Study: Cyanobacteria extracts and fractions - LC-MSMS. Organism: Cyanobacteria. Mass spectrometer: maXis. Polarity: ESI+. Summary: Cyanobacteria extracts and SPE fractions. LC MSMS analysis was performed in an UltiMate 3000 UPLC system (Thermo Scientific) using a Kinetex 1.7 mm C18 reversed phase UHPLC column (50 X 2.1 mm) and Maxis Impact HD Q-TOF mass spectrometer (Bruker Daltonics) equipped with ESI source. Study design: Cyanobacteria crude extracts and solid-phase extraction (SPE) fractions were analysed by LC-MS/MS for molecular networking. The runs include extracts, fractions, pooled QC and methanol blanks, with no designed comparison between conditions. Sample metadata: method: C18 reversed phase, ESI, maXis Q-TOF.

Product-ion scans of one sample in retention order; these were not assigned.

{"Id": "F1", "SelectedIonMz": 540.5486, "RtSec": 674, "mz_array": [540.5471, 538.5315, 282.2656, 537.5192, 470.4659, 264.2532, 311.2857, 537.2456, 538.2636, 201.1458, 471.4696, 265.2560, 283.2741], "intensity_array": [100, 48, 9, 5, 4, 3, 3, 2, 2, 2, 1, 1, 1]}

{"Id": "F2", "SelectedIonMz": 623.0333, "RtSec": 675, "mz_array": [623.0302, 540.0034, 558.0157, 619.5258, 620.5273, 477.9839, 455.9817, 393.9634, 475.9878, 331.9452, 541.0022, 415.9642, 478.9803, 289.9274, 413.9706, 457.9893, 351.9489, 291.9281, 620.3955, 621.4119], "intensity_array": [100, 72, 29, 26, 26, 20, 19, 15, 15, 12, 11, 9, 8, 6, 6, 6, 5, 5, 4, 4]}

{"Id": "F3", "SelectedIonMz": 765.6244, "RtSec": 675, "mz_array": [765.6248, 101.0428, 704.5215, 633.1486, 762.6365, 402.2906, 299.0526, 763.6976, 631.4894, 705.5262, 362.1186], "intensity_array": [100, 3, 3, 3, 3, 2, 2, 2, 2, 2, 2]}

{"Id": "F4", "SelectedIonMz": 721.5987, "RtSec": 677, "mz_array": [721.5976, 587.5491, 718.4836, 685.4435, 719.4833, 718.5355, 588.5598, 651.4288, 719.6236, 719.6681, 663.4731, 652.4293, 589.5505, 718.5982], "intensity_array": [100, 6, 4, 3, 2, 2, 2, 2, 1, 1, 1, 1, 1, 1]}

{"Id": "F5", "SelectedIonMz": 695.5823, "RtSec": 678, "mz_array": [695.5820, 693.4368, 692.5837, 631.4747, 559.1326, 616.5397, 559.5131, 693.6270, 693.1473, 237.0633], "intensity_array": [100, 2, 2, 2, 1, 1, 1, 1, 1, 1]}

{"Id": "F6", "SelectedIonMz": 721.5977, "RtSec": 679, "mz_array": [721.5966, 587.5495, 588.5530, 685.4451, 718.4823, 551.3295, 719.4875, 719.5314, 718.6071, 589.5628, 460.4015, 123.0154, 357.3856], "intensity_array": [100, 7, 4, 3, 2, 1, 1, 1, 1, 1, 1, 1, 1]}

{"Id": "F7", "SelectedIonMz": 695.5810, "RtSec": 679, "mz_array": [695.5807, 237.0642, 693.4557, 693.6061, 692.6005, 693.5522, 615.5469, 231.0443, 239.0594, 692.4897, 109.0792, 631.4523, 693.1367], "intensity_array": [100, 3, 2, 2, 2, 2, 1, 1, 1, 1, 1, 1, 1]}

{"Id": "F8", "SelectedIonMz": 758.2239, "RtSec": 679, "mz_array": [299.0502, 359.0189, 355.0615, 415.0301, 239.0793, 149.0220, 281.0402, 429.0810, 416.0274, 300.0491, 221.0690, 225.0264, 503.1013, 207.0168, 167.0338, 360.0195, 505.1022, 430.0858, 504.1002, 341.0088, 301.0465, 240.0795, 431.0794, 150.0237, 282.0400, 361.0219, 342.0041, 344.9676], "intensity_array": [100, 46, 42, 40, 32, 31, 27, 23, 20, 20, 20, 19, 19, 17, 16, 14, 13, 12, 12, 11, 11, 9, 8, 8, 8, 8, 7, 7]}

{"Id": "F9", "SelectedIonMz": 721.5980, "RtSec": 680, "mz_array": [721.5986, 587.5469, 588.5530, 685.4417, 719.5825, 651.4406, 719.4780, 589.5611, 720.0324, 551.3466], "intensity_array": [100, 11, 4, 2, 1, 1, 1, 1, 1, 1]}

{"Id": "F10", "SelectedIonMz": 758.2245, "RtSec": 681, "mz_array": [299.0500, 359.0191, 281.0389, 415.0292, 429.0809, 355.0626, 239.0790, 225.0273, 300.0509, 503.1018, 341.0081, 149.0231, 221.0682, 167.0352, 416.0313, 301.0487, 360.0209, 356.0606, 430.0831, 147.0435, 504.1007, 361.0180, 357.0579, 282.0385, 295.0909, 284.9965, 207.0154, 240.0846], "intensity_array": [100, 55, 53, 53, 39, 37, 37, 33, 29, 28, 25, 25, 22, 20, 20, 18, 18, 17, 16, 15, 12, 12, 11, 11, 9, 8, 8, 8]}

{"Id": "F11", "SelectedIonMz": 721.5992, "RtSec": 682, "mz_array": [721.5976, 587.5496, 685.4353, 588.5491, 718.6161, 589.5522, 719.5815, 226.9377, 300.2805, 439.3327, 718.4871], "intensity_array": [100, 7, 3, 2, 1, 1, 1, 1, 1, 1, 1]}

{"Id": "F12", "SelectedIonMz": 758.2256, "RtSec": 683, "mz_array": [299.0502, 359.0208, 281.0399, 415.0304, 355.0620, 429.0821, 239.0806, 149.0221, 167.0350, 503.1043, 300.0504, 225.0270, 341.0078, 360.0201, 301.0495, 147.0424, 504.1042, 221.0687, 416.0331, 356.0638, 282.0398, 430.0838, 344.9681, 361.0191, 417.0288, 284.9980, 240.0807, 357.0610], "intensity_array": [100, 61, 48, 46, 38, 37, 34, 29, 28, 27, 26, 25, 23, 19, 17, 17, 16, 16, 16, 16, 16, 15, 15, 12, 12, 11, 10, 10]}

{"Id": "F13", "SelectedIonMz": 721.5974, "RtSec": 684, "mz_array": [721.6003, 587.5511, 685.4410, 718.6331, 588.5497, 718.5432, 654.5766, 719.5861, 677.2424], "intensity_array": [100, 14, 7, 6, 4, 3, 2, 2, 2]}

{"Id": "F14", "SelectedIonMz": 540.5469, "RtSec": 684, "mz_array": [540.5479, 538.5317, 537.5203, 470.4713, 282.2683, 468.4550, 157.0797, 537.2484, 147.0941, 172.0994, 264.2534, 200.9308, 107.0601, 95.0608, 240.1647, 430.3444, 159.0952, 283.2543, 312.2810, 469.4486, 170.0871, 445.3759, 122.0790, 281.2790], "intensity_array": [100, 48, 5, 5, 4, 2, 2, 2, 2, 2, 2, 2, 2, 2, 1, 1, 1, 1, 1, 1, 1, 1, 1, 1]}

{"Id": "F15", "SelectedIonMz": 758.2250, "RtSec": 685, "mz_array": [299.0505, 359.0218, 281.0394, 355.0607, 239.0804, 415.0306, 300.0516, 429.0843, 149.0231, 341.0083, 221.0673, 167.0352, 225.0262, 503.1059, 360.0233, 416.0322, 301.0502, 147.0443, 356.0622, 361.0177, 344.9678, 284.9977, 430.0807, 282.0410, 431.0843, 417.0253, 222.0691, 504.1047], "intensity_array": [100, 62, 43, 42, 36, 34, 33, 30, 30, 28, 28, 27, 25, 24, 21, 17, 16, 15, 14, 14, 13, 12, 11, 11, 10, 9, 8, 8]}

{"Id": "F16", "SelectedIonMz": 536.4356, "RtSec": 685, "mz_array": [534.5005, 107.0587, 145.0797, 123.0911, 282.2728, 171.0983, 147.0963, 444.3730, 169.0790, 157.0795, 161.1126, 197.1172, 159.0940, 121.0756, 105.0448, 175.1302, 267.1962, 507.2682, 536.4350, 119.0597, 133.0781, 131.0603, 137.1091, 199.1293, 203.1610, 187.1288, 143.0607, 158.0890], "intensity_array": [100, 64, 58, 43, 40, 38, 37, 36, 33, 33, 32, 32, 29, 27, 26, 26, 26, 25, 25, 24, 24, 21, 21, 21, 20, 19, 19, 18]}

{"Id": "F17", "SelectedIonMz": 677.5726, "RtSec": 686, "mz_array": [677.5709, 675.4492, 675.5708, 674.4567, 226.9356, 158.9428, 308.2931, 356.3780, 607.3906, 674.5940, 665.9883, 616.7709], "intensity_array": [100, 2, 2, 2, 1, 1, 1, 1, 1, 1, 1, 1]}

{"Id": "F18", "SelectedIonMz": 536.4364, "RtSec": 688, "mz_array": [534.4973, 119.0604, 147.0951, 145.0774, 105.0424, 133.0791, 123.0922, 169.0798, 175.1285, 157.0804, 267.2004, 444.3658, 121.0766, 189.1438, 239.1643, 158.0862, 177.1434, 195.1011, 197.1151, 536.4350, 283.2680, 171.1013, 200.1386, 269.2143, 161.1116, 223.1345, 209.1140, 156.0715], "intensity_array": [100, 72, 50, 44, 43, 42, 41, 37, 37, 35, 34, 33, 32, 31, 30, 30, 30, 27, 27, 26, 26, 26, 26, 25, 24, 24, 23, 23]}

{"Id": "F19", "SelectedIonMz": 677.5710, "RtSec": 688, "mz_array": [677.5708, 395.3042, 262.2424, 675.6127, 611.4966, 674.5736], "intensity_array": [100, 1, 1, 1, 1, 1]}

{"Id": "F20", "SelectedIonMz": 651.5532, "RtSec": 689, "mz_array": [651.5554, 649.4564, 648.6172, 648.4527, 649.5817, 649.3826, 399.2182, 648.5628, 123.0161, 282.2654, 648.7582], "intensity_array": [100, 5, 2, 2, 1, 1, 1, 1, 1, 1, 1]}

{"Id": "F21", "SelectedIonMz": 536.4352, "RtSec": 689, "mz_array": [534.5013, 145.0790, 105.0430, 157.0802, 185.1149, 282.2639, 119.0598, 187.1277, 444.3701, 107.0590, 169.0798, 207.1037, 468.4533, 171.0977, 133.0786, 197.1138, 147.0914, 177.1447, 211.1330, 269.2118, 267.1975, 507.2742, 172.1008, 183.0944, 173.1132, 239.1669, 243.1938, 161.1127], "intensity_array": [100, 83, 74, 59, 56, 48, 48, 47, 42, 40, 40, 39, 39, 37, 35, 33, 32, 31, 29, 29, 28, 28, 28, 26, 24, 24, 23, 23]}

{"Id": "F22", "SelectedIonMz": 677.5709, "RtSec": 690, "mz_array": [677.5698, 290.2712, 675.5365, 158.9436, 675.4469, 357.3884, 226.9347], "intensity_array": [100, 1, 1, 1, 1, 1, 1]}

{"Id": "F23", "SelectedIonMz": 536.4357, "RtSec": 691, "mz_array": [534.5024, 119.0606, 121.0776, 171.0968, 507.2708, 282.2647, 109.0749, 197.1144, 183.0961, 145.0787, 159.0931, 133.0752, 213.1496, 105.0452, 533.4856, 157.0809, 209.1180, 444.3658, 147.0947, 95.0556, 169.0791, 181.0825, 468.4548, 331.2251, 172.1007, 185.1196, 223.1341, 283.2691], "intensity_array": [100, 48, 35, 35, 32, 30, 29, 27, 24, 23, 22, 21, 20, 20, 17, 17, 16, 16, 16, 15, 14, 14, 14, 13, 13, 13, 12, 12]}

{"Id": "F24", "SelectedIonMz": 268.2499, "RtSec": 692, "mz_array": [226.2359, 186.2028, 145.0564, 111.0939], "intensity_array": [100, 55, 10, 9]}

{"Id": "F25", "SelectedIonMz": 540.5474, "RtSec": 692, "mz_array": [540.5479, 538.5343, 282.2659, 537.5226, 470.4638, 537.2482, 468.4467, 499.2733, 148.0969, 311.2817, 105.0425, 264.2540, 171.0984, 538.4672, 147.0924, 272.2302, 471.4863, 329.1978], "intensity_array": [100, 62, 6, 5, 3, 3, 3, 2, 2, 2, 2, 2, 2, 2, 1, 1, 1, 1]}

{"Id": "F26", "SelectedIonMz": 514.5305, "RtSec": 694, "mz_array": [514.5331, 512.5148, 256.2496, 283.2504, 444.4472, 257.2508, 511.5192, 274.2556, 442.4316], "intensity_array": [100, 65, 10, 8, 5, 4, 3, 2, 2]}

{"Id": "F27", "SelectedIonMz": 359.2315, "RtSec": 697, "mz_array": [359.2317, 357.1949, 226.9345, 90.9477, 148.0624, 357.1516], "intensity_array": [100, 9, 4, 4, 4, 4]}

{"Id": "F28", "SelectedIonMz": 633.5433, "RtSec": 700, "mz_array": [633.5416, 630.5497, 631.4720], "intensity_array": [100, 3, 2]}

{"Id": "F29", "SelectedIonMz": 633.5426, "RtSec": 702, "mz_array": [633.5412, 223.0451, 631.5881, 225.0216], "intensity_array": [100, 3, 3, 2]}

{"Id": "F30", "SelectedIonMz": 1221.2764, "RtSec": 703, "mz_array": [541.1190, 1152.2935, 1153.2888, 1151.2968, 542.1211, 1154.2855, 615.1411, 543.1169, 655.1334, 467.0983, 1155.2915, 616.1400, 656.1340, 729.1517, 657.1332, 581.1118, 617.1406, 1156.2893, 468.0992, 285.0308, 544.1193, 690.1591, 211.0016, 730.1649, 469.0934, 1174.2672, 507.0932, 658.1472], "intensity_array": [100, 98, 92, 86, 60, 53, 46, 41, 39, 36, 32, 23, 22, 19, 17, 17, 16, 15, 12, 11, 10, 8, 8, 8, 8, 7, 7, 7]}

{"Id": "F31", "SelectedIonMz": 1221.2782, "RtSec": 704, "mz_array": [541.1186, 1152.2916, 1151.2941, 1153.2933, 542.1193, 1154.2906, 543.1187, 467.0995, 655.1336, 615.1383, 1155.2887, 616.1400, 544.1150, 617.1356, 581.1136, 656.1331, 657.1321, 468.1008, 1156.2949, 729.1582, 469.0981, 730.1621, 689.1628, 285.0240, 583.1154, 690.1583, 658.1309, 618.1370], "intensity_array": [100, 56, 50, 50, 37, 34, 29, 27, 27, 22, 19, 13, 10, 9, 9, 9, 9, 9, 8, 7, 7, 7, 6, 6, 5, 5, 5, 4]}

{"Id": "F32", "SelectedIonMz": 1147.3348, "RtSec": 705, "mz_array": [355.0620, 371.0939, 356.0639, 429.0837, 359.0211, 299.0515, 445.1155, 357.0598, 372.0926, 430.0840, 431.0833, 281.0391, 300.0515, 284.9965, 223.0465, 341.0077, 446.1183, 503.1042, 373.0848, 360.0227, 225.0292, 415.0326, 297.0732, 358.0602, 342.0114, 239.0800, 361.0209, 432.0845], "intensity_array": [100, 58, 43, 42, 32, 29, 23, 19, 18, 16, 13, 11, 11, 10, 10, 9, 8, 8, 8, 7, 7, 6, 6, 6, 5, 5, 5, 4]}

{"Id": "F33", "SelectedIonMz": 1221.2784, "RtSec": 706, "mz_array": [541.1188, 1152.2948, 1153.2888, 1151.2916, 542.1194, 1154.2906, 543.1165, 1155.2887, 655.1321, 467.0974, 615.1390, 616.1386, 656.1326, 617.1387, 657.1299, 544.1159, 468.1039, 581.1116, 1156.3021, 729.1534, 285.0259, 618.1381, 211.0016, 689.1619, 469.0939, 582.1157, 1157.3008, 732.1558], "intensity_array": [100, 79, 77, 72, 60, 43, 39, 37, 37, 36, 31, 25, 19, 18, 17, 16, 14, 13, 13, 10, 9, 9, 9, 8, 8, 6, 6, 6]}

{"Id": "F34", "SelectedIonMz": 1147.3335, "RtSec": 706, "mz_array": [355.0616, 371.0947, 429.0839, 299.0498, 359.0208, 356.0629, 445.1160, 372.0936, 357.0613, 430.0843, 360.0196, 431.0829, 373.0901, 297.0717, 284.9970, 223.0473, 281.0392, 239.0815, 341.0084, 447.1098, 446.1201, 342.0101, 300.0519, 503.1049, 149.0229, 415.0351, 361.0207, 285.9984], "intensity_array": [100, 42, 36, 33, 32, 29, 19, 17, 16, 16, 11, 10, 10, 10, 9, 9, 8, 7, 7, 7, 6, 6, 5, 5, 4, 4, 4, 4]}

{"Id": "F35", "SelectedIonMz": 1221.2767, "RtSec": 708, "mz_array": [541.1193, 1151.2869, 1152.2920, 1153.2896, 542.1199, 1154.2854, 615.1431, 467.0975, 655.1329, 543.1184, 1155.2883, 285.0240, 656.1360, 617.1351, 468.0948, 616.1318, 657.1360, 544.1241, 1156.2681, 730.1573, 658.1332, 211.0002, 689.1546, 582.1127, 581.1155, 507.0886, 1173.2858, 618.1371], "intensity_array": [100, 68, 67, 53, 49, 40, 31, 28, 28, 27, 25, 20, 18, 17, 14, 11, 11, 11, 11, 11, 9, 9, 7, 7, 7, 6, 6, 6]}

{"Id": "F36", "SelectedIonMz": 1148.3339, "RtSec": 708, "mz_array": [355.0627, 371.0938, 429.0854, 359.0201, 356.0614, 299.0524, 357.0615, 445.1186, 372.0917, 360.0203, 285.0027, 430.0869, 223.0457, 373.0890, 281.0366, 431.0807, 503.1081, 225.0287, 358.0652, 300.0515, 221.0694, 415.0306, 341.0085, 239.0800, 447.1119, 297.0706, 361.0155, 167.0353], "intensity_array": [100, 61, 44, 43, 37, 36, 29, 24, 19, 15, 13, 13, 12, 12, 11, 10, 9, 9, 9, 9, 8, 8, 8, 7, 7, 6, 6, 6]}

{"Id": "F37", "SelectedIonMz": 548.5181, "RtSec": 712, "mz_array": [548.5164, 546.5043, 546.4067, 545.3904, 105.0442, 298.3356], "intensity_array": [100, 6, 4, 3, 2, 1]}

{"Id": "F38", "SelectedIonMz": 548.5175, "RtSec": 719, "mz_array": [548.5173, 546.5029, 545.4026, 105.0439, 546.4035, 545.3521, 265.0815], "intensity_array": [100, 10, 4, 3, 2, 1, 1]}

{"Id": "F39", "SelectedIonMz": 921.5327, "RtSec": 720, "mz_array": [625.2213, 626.2222, 627.2217, 643.2315, 645.2294, 921.5307, 628.2219, 903.5195, 644.2309, 593.1935, 551.2635, 905.5292, 552.2599, 642.2307, 553.2809, 594.1910, 800.5674, 646.2323, 904.5180, 611.2120, 918.5900, 565.2010, 647.2342, 629.2197, 551.2037, 595.1936, 584.1975, 609.2244], "intensity_array": [100, 45, 40, 36, 18, 16, 15, 13, 12, 10, 9, 8, 8, 7, 6, 6, 5, 5, 4, 4, 4, 4, 4, 3, 3, 3, 3, 2]}

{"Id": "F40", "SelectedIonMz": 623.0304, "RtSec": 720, "mz_array": [623.0322, 540.0047, 477.9862, 558.0177, 475.9848, 455.9860, 393.9640, 331.9456, 621.4195, 413.9710, 540.9992, 415.9680, 620.5880, 619.5787, 351.9453, 478.9881, 457.9784, 289.9347, 333.9351, 311.9382, 620.4268, 495.9866, 395.9632, 349.9525, 247.9193], "intensity_array": [100, 89, 43, 26, 15, 15, 13, 11, 11, 9, 8, 7, 7, 6, 5, 5, 5, 5, 5, 4, 4, 4, 4, 4, 4]}

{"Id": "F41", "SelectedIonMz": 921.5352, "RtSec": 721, "mz_array": [625.2234, 627.2257, 626.2292, 643.2319, 628.2200, 644.2296, 645.2313, 903.5254, 642.2276, 551.2652, 552.2675, 921.5286, 918.5825, 904.5306, 905.5230, 583.2100, 593.1997, 646.2280, 639.2833, 355.0629, 551.2014, 610.2163, 640.2916, 585.2180, 906.5084, 553.2751, 595.1792, 575.1805], "intensity_array": [100, 43, 34, 34, 18, 14, 14, 14, 11, 10, 9, 8, 8, 7, 6, 6, 6, 4, 4, 3, 3, 3, 3, 3, 3, 3, 3, 2]}

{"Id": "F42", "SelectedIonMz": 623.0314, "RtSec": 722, "mz_array": [623.0317, 540.0048, 558.0140, 477.9878, 455.9888, 475.9915, 393.9666, 413.9716, 621.4150, 415.9678, 331.9461, 351.9515, 541.0080, 353.9466, 371.9614, 620.5852, 559.1213, 186.9447, 352.9389, 329.9489, 291.9250, 288.9233, 142.9164, 619.5970, 248.8990, 333.9421, 394.9619, 248.9665], "intensity_array": [100, 69, 31, 24, 20, 14, 14, 12, 12, 11, 11, 9, 8, 8, 7, 6, 5, 5, 5, 5, 4, 4, 4, 4, 4, 4, 4, 4]}

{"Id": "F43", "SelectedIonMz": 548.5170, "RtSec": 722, "mz_array": [548.5153, 546.4990, 546.3667, 545.3619, 420.2980, 545.4022, 545.5005, 300.2780], "intensity_array": [100, 7, 3, 2, 2, 1, 1, 1]}

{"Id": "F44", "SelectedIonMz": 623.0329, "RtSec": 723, "mz_array": [623.0316, 540.0068, 477.9866, 475.9889, 393.9624, 558.0171, 455.9852, 415.9652, 621.4152, 413.9720, 541.0051, 289.9325, 457.9820, 351.9460, 379.1819, 331.9462, 311.9396, 287.9398, 290.9202, 291.9257, 373.9560, 352.9326, 125.9659, 619.4319, 145.9761, 206.9534, 333.9363, 267.9258], "intensity_array": [100, 99, 52, 25, 24, 24, 22, 17, 16, 14, 13, 11, 9, 9, 9, 8, 7, 7, 6, 6, 6, 5, 5, 5, 5, 5, 5, 5]}

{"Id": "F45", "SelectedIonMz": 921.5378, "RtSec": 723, "mz_array": [625.2200, 643.2318, 627.2188, 626.2271, 644.2301, 921.5283, 642.2213, 552.2663, 645.2337, 903.5155, 904.5210, 905.5164, 551.2579, 593.2006, 919.5801, 628.2285, 917.5876, 226.9339, 918.5812, 355.0655, 640.2856, 830.5660, 639.2787, 553.2712, 583.2141, 646.2326, 608.2556, 906.5095], "intensity_array": [100, 48, 46, 45, 20, 19, 17, 16, 16, 14, 10, 10, 10, 9, 8, 7, 6, 6, 6, 4, 4, 4, 4, 4, 3, 3, 3, 3]}

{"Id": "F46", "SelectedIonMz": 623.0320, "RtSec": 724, "mz_array": [623.0317, 540.0052, 558.0145, 475.9909, 477.9829, 393.9633, 455.9822, 621.4110, 540.9992, 413.9706, 351.9491, 415.9644, 559.0142, 331.9453, 289.9293, 291.9307, 395.9625, 125.9670, 538.0168, 476.9938, 333.9428], "intensity_array": [100, 70, 29, 22, 20, 12, 11, 11, 11, 10, 8, 7, 7, 6, 5, 5, 4, 4, 3, 3, 3]}

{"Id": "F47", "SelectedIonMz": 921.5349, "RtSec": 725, "mz_array": [625.2209, 643.2361, 626.2280, 627.2233, 645.2320, 644.2335, 903.5338, 642.2325, 551.2593, 921.5314, 552.2643, 628.2312, 918.5825, 553.2736, 640.2805, 646.2350, 639.2803, 905.5352, 917.5731, 583.2090, 565.1962, 355.0608, 919.5986, 226.9370, 593.2025, 832.5857, 594.1863, 904.5303], "intensity_array": [100, 34, 31, 28, 20, 16, 11, 11, 11, 11, 10, 8, 7, 7, 7, 6, 6, 6, 6, 5, 5, 4, 4, 3, 3, 3, 3, 3]}

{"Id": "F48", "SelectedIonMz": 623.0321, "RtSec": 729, "mz_array": [623.0312, 540.0049, 477.9863, 558.0148, 475.9911, 393.9638, 455.9834, 413.9705, 415.9650, 331.9442, 541.0089, 351.9526, 290.9147, 395.9568, 457.9814, 291.9268, 478.9868, 287.9361, 559.0201, 289.9294, 125.9671], "intensity_array": [100, 93, 34, 28, 21, 21, 21, 12, 12, 9, 9, 8, 5, 5, 5, 5, 5, 4, 4, 4, 4]}

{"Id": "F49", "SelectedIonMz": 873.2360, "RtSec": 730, "mz_array": [643.3552, 645.3533, 644.3579, 679.3300, 661.3666, 763.3057, 799.2770, 681.3335, 142.9159, 164.8992, 697.3427, 801.2757, 765.3036, 699.3361, 663.3632, 646.3586, 800.2898, 662.3654, 802.2806, 680.3353, 682.3314, 764.3023, 741.3236, 698.3415, 811.4744, 80.9184, 812.4756, 700.3401], "intensity_array": [100, 41, 39, 36, 35, 26, 25, 22, 21, 20, 18, 17, 15, 13, 13, 13, 12, 12, 10, 10, 9, 9, 8, 8, 7, 7, 6, 6]}

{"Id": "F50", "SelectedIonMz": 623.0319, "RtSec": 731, "mz_array": [623.0319, 540.0038, 477.9853, 558.0149, 475.9907, 393.9637, 455.9835, 331.9439, 415.9674, 413.9710, 541.0042, 351.9514, 457.9790, 289.9303, 291.9269, 373.9582, 290.9176, 333.9397, 559.0203], "intensity_array": [100, 86, 37, 34, 23, 23, 17, 13, 12, 11, 10, 7, 6, 5, 4, 4, 4, 4, 4]}

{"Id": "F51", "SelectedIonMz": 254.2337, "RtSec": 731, "mz_array": [212.2201, 254.2349, 213.2228, 151.1257, 173.0632, 156.1581, 114.1042, 81.0406, 86.0682, 97.0720, 109.0778, 128.1188, 123.0926, 83.0560], "intensity_array": [100, 19, 10, 4, 3, 3, 3, 3, 3, 3, 3, 3, 3, 2]}
